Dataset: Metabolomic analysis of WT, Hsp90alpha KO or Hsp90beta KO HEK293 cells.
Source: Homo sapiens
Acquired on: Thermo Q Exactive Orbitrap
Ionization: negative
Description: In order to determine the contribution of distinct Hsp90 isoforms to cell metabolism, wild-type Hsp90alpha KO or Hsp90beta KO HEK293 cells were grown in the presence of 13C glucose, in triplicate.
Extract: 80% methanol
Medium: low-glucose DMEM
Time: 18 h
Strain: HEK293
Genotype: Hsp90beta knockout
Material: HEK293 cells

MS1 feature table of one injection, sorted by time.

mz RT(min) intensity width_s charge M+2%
198.918 14.19 1.4e5 33 - -
159.103 14.19 6.2e4 290 - -
276.937 14.19 4.4e4 31 - -
96.973 14.19 3.9e4 14 - -
456.847 14.19 3.0e4 12 - -
258.926 14.19 2.6e4 15 - -
155.002 14.22 3.4e5 31 - -
336.887 14.22 1.5e5 24 - -
353.004 14.22 6.7e4 14 - -
243.062 14.22 4.2e4 9 - -
389.105 14.22 4.2e4 19 - -
554.826 14.22 3.8e4 12 - -
457.027 14.22 3.8e4 8 - -
140.024 14.22 2.7e4 21 - -
112.023 14.22 2.6e4 12 - -
359.050 14.24 2.1e5 10 - -
154.928 14.24 1.4e5 31 - -
318.512 14.24 6.6e4 12 - -
479.009 14.24 5.8e4 12 - -
238.981 14.24 5.3e4 32 - -
170.985 14.24 3.5e4 9 - -
630.824 14.24 3.1e4 19 - -
638.036 14.24 3.0e4 9 - -
381.032 14.26 1.3e5 10 - -
283.055 14.26 7.9e4 12 - -
576.989 14.26 3.6e4 8 - -
181.947 14.26 2.8e4 9 - -
159.965 14.26 2.5e4 13 - -
289.068 14.28 1.1e5 12 - -
170.977 14.28 7.8e4 13 - -
156.925 14.28 4.8e4 31 - -
387.045 14.28 4.0e4 8 - -
274.887 14.28 3.9e4 24 - -
434.852 14.28 3.1e4 10 - -
223.020 14.28 3.0e4 28 - -
88.988 14.30 2.4e5 73 - -
474.076 14.30 6.8e4 9 - -
186.965 14.30 5.5e4 13 - -
471.066 14.30 4.9e4 13 - -
189.031 14.30 2.7e4 14 - -
136.048 14.30 2.5e4 30 - -
345.034 14.32 2.0e5 10 - -
367.016 14.32 5.9e4 12 - -
269.039 14.32 4.9e4 12 - -
354.061 14.35 3.4e5 26 1 -
229.047 14.35 2.8e5 12 - -
267.962 14.35 7.9e4 10 - -
359.040 14.35 7.7e4 9 - -
264.952 14.35 6.2e4 9 - -
610.118 14.35 5.7e4 14 - -
304.553 14.35 4.4e4 12 - -
336.878 14.35 4.0e4 24 - -
539.994 14.35 2.8e4 5 - -
111.045 14.35 2.5e4 18 - -
216.919 14.37 2.2e5 22 - -
345.024 14.37 2.0e5 10 - -
292.915 14.37 7.0e4 21 - -
387.035 14.37 5.7e4 9 - -
91.031 14.37 3.5e4 17 - -
285.963 14.39 2.2e5 18 - -
282.953 14.39 1.8e5 18 - -
314.896 14.39 1.4e5 14 - -
130.061 14.39 1.1e5 12 - -
340.978 14.39 5.5e4 9 - -
404.043 14.39 4.7e4 11 - -
166.034 14.39 3.2e4 22 - -
446.031 14.41 1.1e5 17 - -
269.949 14.41 8.8e4 15 - -
337.968 14.41 7.1e4 10 - -
178.963 14.41 5.8e4 14 - -
269.911 14.41 5.3e4 17 - -
266.900 14.41 5.0e4 11 - -
274.904 14.41 3.9e4 20 - -
192.067 14.41 2.6e4 13 - -
216.909 14.43 2.8e5 13 - -
535.085 14.43 2.5e5 17 2 -
254.904 14.43 5.4e4 19 - -
314.886 14.43 3.7e4 8 - -
583.948 14.43 3.6e4 17 - -
218.905 14.43 3.0e4 6 - -
254.949 14.43 2.9e4 8 - -
445.027 14.45 1.9e5 18 - -
98.956 14.45 1.7e5 17 - -
539.985 14.45 6.3e4 8 - -
705.911 14.45 4.7e4 18 - -
545.001 14.45 3.6e4 9 - -
624.896 14.45 3.5e4 14 - -
200.945 14.45 3.3e4 14 - -
196.932 14.47 2.1e5 14 - -
195.927 14.47 1.8e5 13 - -
255.468 14.47 7.1e4 14 - -
273.002 14.47 6.8e4 17 - -
294.862 14.47 4.0e4 18 - -
97.959 14.47 3.8e4 13 - -
128.040 14.47 3.0e4 14 - -
564.954 14.49 2.9e5 19 1 -
406.005 14.49 2.4e5 17 - -
196.885 14.49 1.5e5 17 - -
174.937 14.49 7.6e4 19 - -
285.479 14.49 7.2e4 17 - -
